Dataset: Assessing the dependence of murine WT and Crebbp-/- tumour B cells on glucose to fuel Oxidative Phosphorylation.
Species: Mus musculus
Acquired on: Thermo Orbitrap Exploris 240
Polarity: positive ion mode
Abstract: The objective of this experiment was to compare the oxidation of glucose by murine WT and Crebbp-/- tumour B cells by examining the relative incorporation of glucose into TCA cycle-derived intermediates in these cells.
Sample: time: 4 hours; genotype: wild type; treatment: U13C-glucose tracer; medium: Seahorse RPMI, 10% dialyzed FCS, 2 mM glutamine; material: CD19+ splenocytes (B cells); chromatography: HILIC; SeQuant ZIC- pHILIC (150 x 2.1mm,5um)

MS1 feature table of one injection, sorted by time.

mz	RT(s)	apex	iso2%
241.130	430	2.5e5	-
486.281	430	1.8e5	-
212.137	430	1.2e5	-
452.217	430	8.2e4	-
212.114	430	8.2e4	-
375.117	430	6.9e4	-
579.278	430	5.9e4	-
263.074	430	4.7e4	-
424.363	430	4.6e4	-
250.051	431	9.5e5	7
118.086	431	7.5e5	-
339.621	431	3.6e5	-
656.253	431	3.2e5	-
74.060	431	2.0e5	-
439.211	431	8.6e4	-
331.154	431	8.4e4	-
206.139	431	6.5e4	-
434.168	431	5.2e4	-
328.624	431	4.5e4	-
253.180	431	4.4e4	-
216.066	432	1.2e5	-
336.612	432	7.4e4	-
236.081	432	6.8e4	-
582.273	432	5.8e4	-
189.123	432	5.2e4	-
315.301	433	9.4e4	-
317.154	433	7.8e4	-
406.203	433	7.6e4	-
297.242	433	7.5e4	-
104.068	433	7.1e4	-
419.316	433	6.2e4	-
208.170	433	4.6e4	-
84.045	433	4.5e4	-
212.074	434	7.0e4	-
234.069	434	6.2e4	-
235.080	435	6.5e5	-
236.073	435	3.9e5	-
276.192	435	3.5e5	-
487.280	435	1.2e5	-
209.073	435	7.9e4	-
